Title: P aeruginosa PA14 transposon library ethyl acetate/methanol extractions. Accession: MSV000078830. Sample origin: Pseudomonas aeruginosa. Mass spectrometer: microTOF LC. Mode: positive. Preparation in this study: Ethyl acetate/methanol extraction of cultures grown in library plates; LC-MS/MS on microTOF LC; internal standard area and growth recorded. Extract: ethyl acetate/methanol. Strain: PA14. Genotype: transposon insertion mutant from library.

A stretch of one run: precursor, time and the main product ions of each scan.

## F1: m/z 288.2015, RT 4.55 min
+++ (over 30%):
288.1983
++ (10 to 30%):
186.0913	159.0694
+ (up to 10%):
286.1835	270.1844	228.1373	214.1216	200.1055	188.0710	187.0900	176.0705	175.0638	173.0822	172.0759	163.0579	162.0560	160.0721	158.0596	147.0707	146.0620	144.0466	130.0654

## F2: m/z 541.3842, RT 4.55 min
+++ (over 30%):
272.2018	270.1872
++ (10 to 30%):
273.2027	271.1907

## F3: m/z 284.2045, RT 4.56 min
+++ (over 30%):
198.0914	186.0601	184.0736	175.0645	174.0526	172.0792	159.0684	158.0613	146.0630
++ (10 to 30%):
270.1861	202.0857	199.0919	188.0700	187.0599	185.0823	183.0728	176.0767	173.0846	168.0898	162.0563	160.0662	130.0653

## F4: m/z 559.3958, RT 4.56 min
+++ (over 30%):
288.1964	272.2009	270.1855
++ (10 to 30%):
273.2067
+ (up to 10%):
298.2196	290.2007	289.2028	286.1818	274.1864	271.1903	162.0605

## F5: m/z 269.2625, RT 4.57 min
+++ (over 30%):
185.0838	184.0768	172.0769	159.0695
++ (10 to 30%):
186.0909	173.0817	168.0833
+ (up to 10%):
199.1034	198.0939	170.0611	160.0713	158.0573

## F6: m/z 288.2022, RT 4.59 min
+++ (over 30%):
288.1980	159.0699
++ (10 to 30%):
186.0922	162.0565
+ (up to 10%):
286.1858	270.1858	228.1385	214.1236	200.1065	198.0923	188.0730	187.0939	176.0703	175.0637	173.0818	172.0770	163.0598	160.0716	158.0609	147.0668	144.0457	130.0656

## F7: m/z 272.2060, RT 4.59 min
+++ (over 30%):
272.2025	159.0692
++ (10 to 30%):
270.1862	185.0815	184.0771	172.0774
+ (up to 10%):
226.1247	199.0961	198.0933	188.0732	187.0977	186.0870	182.0930	175.0638	174.0849	173.0802	168.0830	160.0722	158.0601	147.0686	146.0627

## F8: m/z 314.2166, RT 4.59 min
+++ (over 30%):
314.2132	159.0681
++ (10 to 30%):
186.0937	184.0748	175.0634	172.0792	162.0560	160.0743	158.0601
+ (up to 10%):
296.2065	245.1005	217.1026	216.1092	212.1082	210.0899	198.0931	196.0752	188.0682	185.0853	183.0693	176.0704	173.0811

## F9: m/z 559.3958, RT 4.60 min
+++ (over 30%):
298.2141	288.1946	272.2012	271.1879	270.1874
++ (10 to 30%):
289.1946	273.2096	260.1548
+ (up to 10%):
550.3174	424.4814	415.2476	404.4727	373.1211	355.2414	301.1975	299.2170	291.2259	289.0003	286.1748	177.1162	173.0930	159.0663

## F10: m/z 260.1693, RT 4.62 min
+++ (over 30%):
260.1657	175.0639
+ (up to 10%):
258.1513	189.0772	188.0712	186.0554	176.0677	174.0574	147.0688	146.0626

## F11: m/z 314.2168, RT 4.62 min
+++ (over 30%):
314.2137	159.0686
++ (10 to 30%):
184.0759	172.0770	162.0562	160.0733
+ (up to 10%):
312.1960	297.2035	296.2027	216.1062	212.1064	210.0870	202.0891	198.0898	196.0764	188.0741	186.0894	185.0830	176.0699	175.0639	173.0800	158.0608

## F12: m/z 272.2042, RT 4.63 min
+++ (over 30%):
272.2007	270.1868	184.0766	159.0690
++ (10 to 30%):
185.0811	175.0643	172.0757
+ (up to 10%):
199.0928	198.0909	188.0697	187.0953	186.0858	176.0653	173.0783	169.0912	168.0842	162.0526	160.0724	158.0597	147.0703	146.0603	144.0444

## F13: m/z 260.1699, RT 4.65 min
+++ (over 30%):
260.1660	175.0639
+ (up to 10%):
258.1485	202.0866	189.0768	188.0697	186.0544	176.0680	174.0606	162.0571	148.0737	147.0681	146.0596	130.0668

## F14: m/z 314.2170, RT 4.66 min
+++ (over 30%):
314.2123	159.0688
++ (10 to 30%):
296.1984	188.0708	185.0843	184.0762	175.0638	172.0757	162.0564	160.0738	158.0620
+ (up to 10%):
312.2067	245.1044	230.1180	216.1015	198.0912	196.0744	186.0923	183.0659	176.0701	174.0523	173.0824

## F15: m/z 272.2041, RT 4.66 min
+++ (over 30%):
272.2013	270.1869	159.0688
++ (10 to 30%):
185.0818	184.0764	175.0643	172.0749
+ (up to 10%):
270.3026	204.0061	199.0914	198.0927	188.0716	186.0832	176.0784	173.0861	170.0621	169.0851	168.0883	160.0759	147.0669	146.0604	114.0538

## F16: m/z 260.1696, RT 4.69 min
+++ (over 30%):
260.1661	175.0622
++ (10 to 30%):
188.0717
+ (up to 10%):
258.1502	202.0880	189.0818	187.0589	186.0553	176.0688	174.0557	158.0693	148.0720	147.0701	146.0604	130.0672

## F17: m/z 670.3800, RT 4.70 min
+++ (over 30%):
537.2229	527.3187	503.2525	415.2341	381.2591	315.1033	211.1339	129.0568
++ (10 to 30%):
409.1638	382.2625	357.1602	357.1408	329.1173	295.0451	286.1925	281.1225	258.1023	240.0879	185.0122	177.0142	171.1444	140.9854

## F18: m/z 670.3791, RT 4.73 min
+++ (over 30%):
537.2216	527.3134	503.2493	381.2599	333.1176	317.1256	315.1129	211.1312
++ (10 to 30%):
461.7611	419.1535	415.2794	409.1691	392.1554	373.1475	316.1127	313.1413	299.2145	246.0307	221.0479	206.9943	178.0081	167.0091

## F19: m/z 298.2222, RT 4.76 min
+++ (over 30%):
298.2192	172.0773	159.0693
+ (up to 10%):
296.2015	212.1035	210.0935	200.1103	199.0969	198.0910	186.0915	185.0829	184.0760	183.0709	174.0884	173.0822	160.0739	158.0616	145.0523

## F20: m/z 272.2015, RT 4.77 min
+++ (over 30%):
272.1996	270.1870	184.0756	175.0590	159.0679
++ (10 to 30%):
188.0708	186.0635	185.0848	173.0827	168.0817	160.0712	146.0613
+ (up to 10%):
229.1446	199.0840	189.0822	187.0930	176.0660	172.0783	169.0964	161.0744	147.0709	132.0429

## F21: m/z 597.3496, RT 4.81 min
+++ (over 30%):
314.2168
++ (10 to 30%):
331.1305	298.2165	287.1289	284.2048	203.0245
+ (up to 10%):
585.3544	561.3094	543.2740	504.1956	458.0977	415.2348	409.1655	332.1503	315.2152	312.2003	305.1265	281.1444	245.0276	203.0971	198.0959	111.0518

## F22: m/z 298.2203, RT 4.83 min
+++ (over 30%):
298.2177	296.2019	159.0685
++ (10 to 30%):
185.0825	184.0763	172.0764
+ (up to 10%):
266.1413	225.1116	224.1118	212.1058	211.0977	210.0952	200.1086	199.1001	198.0905	197.0800	196.0783	186.0885	183.0670	175.0678	173.0822	160.0737

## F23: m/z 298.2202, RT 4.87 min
+++ (over 30%):
298.2165	159.0684
++ (10 to 30%):
296.2016	185.0822	184.0762	172.0753
+ (up to 10%):
250.9532	216.0970	214.1244	212.1053	210.0956	203.8329	200.0648	199.1048	198.0891	196.0758	187.0949	186.0934	183.0664	175.0594	173.0826	160.0765

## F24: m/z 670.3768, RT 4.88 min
+++ (over 30%):
409.1760	381.2656	315.1053
++ (10 to 30%):
537.2236	527.3173	519.2047	503.2430	357.1980	331.1439	263.0421	211.1297	203.0189	191.0209	185.0145	179.0173	159.0055	85.0302
+ (up to 10%):
392.1577	287.1212	275.1162	203.1055	201.0125

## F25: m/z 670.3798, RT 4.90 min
+++ (over 30%):
527.3125	381.2576	315.1048
++ (10 to 30%):
561.2936	555.2339	537.2182	503.2420	433.2424	409.1697	391.1552	373.1479	331.1400	263.0435	257.1015	221.0381	211.1304	203.0213	185.0111	167.0020	153.1342	129.0583	85.0284

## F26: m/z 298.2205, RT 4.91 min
+++ (over 30%):
298.2166	184.0765
++ (10 to 30%):
185.0847	172.0754	159.0692
+ (up to 10%):
296.2013	270.2118	226.0955	214.1246	210.0890	198.0903	197.0829	188.0744	187.0913	186.0890	183.0635	175.0605	173.0786	168.0779	160.0763	158.0634	143.0666

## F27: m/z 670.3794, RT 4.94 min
+++ (over 30%):
503.2499	381.2685	317.1337	315.1089	171.1365	129.0571
++ (10 to 30%):
563.2979	527.3235	504.2444	493.5328	391.0871	382.2904	347.2144	331.1912	279.9274	260.1036	188.9985	187.0582	173.0094	147.0666	116.9860	115.0737

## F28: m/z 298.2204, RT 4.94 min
+++ (over 30%):
298.2188
++ (10 to 30%):
185.0835	184.0769	172.0762	159.0691
+ (up to 10%):
296.2025	224.0975	214.1111	212.1076	211.0984	210.0893	198.0940	186.0887	183.0693	175.0611	174.0590	173.0816	168.0813	160.0748	158.0619	147.0694	146.0558

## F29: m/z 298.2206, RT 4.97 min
+++ (over 30%):
298.2188	184.0777	159.0685
++ (10 to 30%):
185.0837	172.0760
+ (up to 10%):
296.1995	214.1159	210.0914	200.1067	199.0938	198.0925	196.0785	186.0913	183.0664	175.0652	173.0827	168.0833	160.0733	158.9315	158.0603	145.0526	130.0655

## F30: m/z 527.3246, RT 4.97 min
+++ (over 30%):
527.3270	381.2613	357.1865	211.1294
++ (10 to 30%):
245.0330
+ (up to 10%):
514.1776	415.2352	409.1785	409.0109	382.2697	358.1869	342.0080	329.1266	269.1098	263.0454	229.1459	221.0355	203.1154	185.0152	177.0061	171.1365	169.0388

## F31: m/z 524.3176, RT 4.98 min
+++ (over 30%):
381.2586	357.1849	211.1292
++ (10 to 30%):
415.2350	392.1593	382.2724	373.1584	305.1358	281.1231	274.1454	263.0471	257.0901	245.1049	214.0973	204.0248	187.0523	71.0498
+ (up to 10%):
279.0536	230.1298	225.0144	218.1547	171.1443

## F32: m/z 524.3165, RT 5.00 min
+++ (over 30%):
415.2342	381.2591	357.1901	245.0318	211.1299
++ (10 to 30%):
427.1778	409.1688	405.0113	391.8181	363.1296	348.1291	331.1554	318.0875	305.1292	287.1217	254.1345	245.1156	231.0822	171.1393	112.0885	97.0741	85.0268

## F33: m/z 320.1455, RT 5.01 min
+++ (over 30%):
317.2283
++ (10 to 30%):
318.2374	245.1045	242.8714	227.9687	203.0970	169.0746	160.0700	159.0680
+ (up to 10%):
305.1596	221.0946	209.0904	201.1125	187.1016	175.1199	174.0335	173.0716	163.0587	161.0755	157.0549	145.0559	83.0868

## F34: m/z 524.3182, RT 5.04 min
+++ (over 30%):
381.2633	357.1887	263.1084	211.1340
++ (10 to 30%):
433.2357	416.2359	409.1777	373.2145	329.1160	317.1263	305.1273	288.1104	287.1165	269.1039	263.0449	245.0355	221.0380	209.0860	203.0307	189.0097	185.0839	159.0015

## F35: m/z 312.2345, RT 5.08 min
+++ (over 30%):
312.2304	310.2173	263.1194	245.1061	227.0926	188.0732	184.0734	175.0628	159.0654
++ (10 to 30%):
221.1044	209.0864	203.0878	202.0934	199.1017	186.0633	185.0204	174.0528	172.0778	154.0578	146.0608	145.0865	140.9779

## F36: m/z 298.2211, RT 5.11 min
+++ (over 30%):
298.2188
++ (10 to 30%):
185.0833	184.0771	172.0767	159.0692
+ (up to 10%):
228.1388	200.1095	199.0942	198.0918	186.0900	173.0848	170.0605	168.0826	160.0720	158.0646

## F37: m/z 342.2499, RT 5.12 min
+++ (over 30%):
340.2227	324.2386	281.1232	263.1089	245.1117	184.0779	174.0590	172.0800	160.0742	159.0699
++ (10 to 30%):
256.1406	249.1400	246.0709	244.1350	232.1358	221.1074	188.0750	182.0534	158.0595	135.1222	132.0459	71.0445

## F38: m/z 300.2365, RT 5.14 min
+++ (over 30%):
300.2342	298.2180
++ (10 to 30%):
184.0772	172.0762	159.0694
+ (up to 10%):
198.0910	186.0892	185.0822	173.0823	168.0816	160.0744

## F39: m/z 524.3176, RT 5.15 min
+++ (over 30%):
415.2350	381.2668	357.1891	245.1058	211.1305
++ (10 to 30%):
409.1786	349.1541	317.1276	305.1220	287.1174	281.1223	263.1161	263.0457	257.1098	245.0334	229.1343	227.0961	221.0291	209.0858	203.0213	153.1335	85.0287

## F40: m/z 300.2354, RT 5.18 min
+++ (over 30%):
300.2318	298.2173
++ (10 to 30%):
185.0835	184.0769	172.0743	159.0691
+ (up to 10%):
270.9353	217.0446	214.1081	209.0808	203.0603	198.0865	186.0970	175.0622	174.9678	173.0825	170.0953	161.0093	160.0773	156.0817	147.0714	98.9733

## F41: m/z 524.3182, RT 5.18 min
+++ (over 30%):
381.2606	357.1880	245.0295	211.1343
++ (10 to 30%):
473.6979	433.2543	426.2292	415.2389	382.2474	339.1839	317.1237	306.1398	281.1331	250.0254	245.1082	242.1333	185.0927	185.0124	158.9986	131.0046	124.9910	85.0326

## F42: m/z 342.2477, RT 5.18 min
+++ (over 30%):
342.2432	340.2273	159.0691
++ (10 to 30%):
214.0844	198.0981	188.0684	186.0832	184.0771	183.0689	173.0813	172.0762
+ (up to 10%):
260.0927	245.0995	231.1165	230.1157	200.1031	199.0925	196.0802	185.0818	160.0742	158.0615	146.0693

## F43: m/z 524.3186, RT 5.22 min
+++ (over 30%):
381.2608	357.1899	211.1297
++ (10 to 30%):
433.2380	417.2409	415.2401	397.2217	329.1319	313.1259	299.2801	287.1145	263.1113	262.9169	245.1061	245.0344	227.0984	221.1176	201.0128	185.0142	179.0211	177.0047	175.0606

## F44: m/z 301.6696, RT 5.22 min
+++ (over 30%):
299.2144	228.1031	188.0703	175.0636	172.0770	159.0710	144.0824	142.8533
++ (10 to 30%):
237.0849	215.0864	209.0958	201.0670	185.0753	180.9966	174.0645	173.0883	166.9263	158.0708	146.0691	130.0652	91.0600	83.0577

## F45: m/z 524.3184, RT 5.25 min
+++ (over 30%):
381.2596	357.1858	263.1166	245.1049	211.1290
++ (10 to 30%):
433.2502	415.2436	409.1725	397.2277	331.1455	329.1306	323.1402	317.1302	269.1114	263.0460	245.0302	227.0930	203.0214	185.0122	169.0430	161.0090	158.9981

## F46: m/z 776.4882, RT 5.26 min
+++ (over 30%):
561.2912	543.2838	305.1273
++ (10 to 30%):
562.2952	544.2842	451.7813	433.2332	415.2271	409.1752	391.1649	366.2201	317.1272	314.1313	287.1148	263.0489	245.0329	171.1362	158.9989	153.1282	147.0659	111.0459	85.0297

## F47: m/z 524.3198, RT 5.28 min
+++ (over 30%):
381.2597	357.1864	305.1266	263.1177	211.1313
++ (10 to 30%):
433.2437	415.2321	409.1721	391.1599	347.1327	331.1395	317.1303	263.0498	245.1049	245.0342	227.0986	221.0349	203.0220	185.0117	159.0001	153.1291	142.9980

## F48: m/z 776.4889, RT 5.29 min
+++ (over 30%):
561.2932	543.2813	305.1254	85.0291
++ (10 to 30%):
755.4969	563.2957	562.2925	544.2834	451.7824	415.2352	409.1809	391.1638	287.1174	269.1118	263.1134	263.0447	245.1014	245.0314	221.0296	171.1363	153.1287	129.0548

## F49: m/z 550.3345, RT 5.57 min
+++ (over 30%):
407.2746	357.1844	317.1272	271.1255	263.1153	245.1005	211.1280	185.0142
++ (10 to 30%):
423.2417	409.2924	391.1549	305.1245	288.1529	287.1167	263.0428	253.1138	235.0961	203.0188	187.0572	159.0013	129.0564	85.0284

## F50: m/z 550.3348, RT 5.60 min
+++ (over 30%):
407.2805	357.1918	305.1239	273.1427	237.1484	211.1283	185.0145
++ (10 to 30%):
425.2518	409.1828	359.2472	351.1555	304.1686	299.1147	269.1190	264.0443	263.0389	245.1073	221.0252	203.0873	196.1176	192.9970	177.0345

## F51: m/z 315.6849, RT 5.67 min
+++ (over 30%):
189.0790	188.0759	186.0556	175.0648	146.0631
++ (10 to 30%):
307.9159	296.3208	294.9576	286.2112	266.9425	263.1342	228.1029	203.0841	200.0832	177.0736	176.0615	174.0636	170.9861	161.0822	160.0323	159.0703	143.0896

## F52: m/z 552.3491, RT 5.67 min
+++ (over 30%):
409.2874	401.1904	357.1870	273.1328	263.0496	245.1097	239.1656	211.1279
++ (10 to 30%):
537.6362	535.3330	465.2324	461.2641	443.2736	425.2431	410.2942	385.2124	313.1094	288.1122	281.1338	245.0290	187.0563	169.0473

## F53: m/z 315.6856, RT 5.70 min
+++ (over 30%):
200.0741	188.0721	186.0608	175.0645	174.0537	162.0787	146.0603
++ (10 to 30%):
309.9211	281.1118	277.0124	258.1433	245.1014	231.0876	227.0941	197.0882	196.0733	191.0806	176.9124	176.0710	148.0651	147.0705	118.0637

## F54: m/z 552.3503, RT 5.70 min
+++ (over 30%):
409.2875	357.1832	211.1331
++ (10 to 30%):
451.2443	425.2561	423.2120	391.1619	390.8846	385.2115	365.1605	354.3525	341.1591	320.1367	313.1050	286.1777	281.1332	273.1393	245.0376	187.0547	185.0146	171.1409	153.1232

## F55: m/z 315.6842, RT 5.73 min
+++ (over 30%):
175.0648
++ (10 to 30%):
296.3228	263.0979	246.1103	245.1313	216.1068	213.0815	201.0762	200.0742	189.0712	188.0724	186.0507	176.0687	174.0540	150.9800	146.0681	140.9628
+ (up to 10%):
281.1118	243.0699	199.0628	190.0863	159.1224

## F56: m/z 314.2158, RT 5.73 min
+++ (over 30%):
314.2162	175.0646
++ (10 to 30%):
312.1920	296.3330	200.0684	199.0567	188.0687	186.0564	174.0551	146.0590
+ (up to 10%):
312.3652	300.0810	255.1300	235.8501	228.2092	214.0841	202.0898	201.9810	173.0845	172.0773	160.0726	133.0553

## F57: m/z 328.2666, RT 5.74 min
+++ (over 30%):
328.2651	326.2448
++ (10 to 30%):
273.1398	245.1046	217.0780	185.0766	184.0771
+ (up to 10%):
291.1461	287.1147	277.1292	263.1151	255.1232	242.1466	221.0706	203.0817	191.0189	172.0754	167.0418	160.0807	159.0695	158.9901	83.0532

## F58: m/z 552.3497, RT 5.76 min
+++ (over 30%):
409.2917	357.1849
++ (10 to 30%):
443.2571	410.3027	409.1772	385.2289	331.1510	291.1389	287.1147	273.1342	263.0524	245.1045	237.1152	213.1193	212.1277	211.1350	209.0816
+ (up to 10%):
530.8164	407.2729	315.1556	245.0323	169.0432

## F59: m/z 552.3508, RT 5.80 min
+++ (over 30%):
409.2916	385.2180	357.1873	263.0480	211.1337
++ (10 to 30%):
443.2639	409.1736	333.1586	329.1294	317.1327	305.1208	291.1559	273.1402	263.1263	255.1322	245.0296	239.1590	221.0367	203.0157	187.0528	173.0095	159.0018

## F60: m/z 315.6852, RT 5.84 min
+++ (over 30%):
188.0736	175.0636	146.0646
++ (10 to 30%):
268.2035	216.0955	211.1038	189.0760	176.0712	158.0546
+ (up to 10%):
313.3692	311.1898	286.2105	269.2275	226.1063	196.0640	190.0419	186.0581	184.0793	174.0498	173.0841	159.0739	147.0660

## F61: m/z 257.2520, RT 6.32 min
+++ (over 30%):
188.0679	186.0546	175.0619
++ (10 to 30%):
159.0739	146.0600
+ (up to 10%):
202.0849	201.0758	200.0792	189.0766	187.0574	176.0680	162.0541	161.0414	158.0866	147.0639	133.0477	121.1093

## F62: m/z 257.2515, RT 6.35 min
+++ (over 30%):
188.0754	186.0538	175.0652
++ (10 to 30%):
214.7596	200.0652	197.1190	187.0579	159.0662	147.0719	146.0588	140.0486
+ (up to 10%):
252.9368	174.0586	119.0770

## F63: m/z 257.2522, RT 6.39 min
+++ (over 30%):
186.0558	175.0646
++ (10 to 30%):
218.1353	202.0937	201.0761	200.0791	188.0740	187.0606	174.0540	162.0543	159.0741	147.0730	146.0635	142.0697	106.0252	102.0468	97.0677	81.0716
+ (up to 10%):
230.1486	189.0804	130.0652
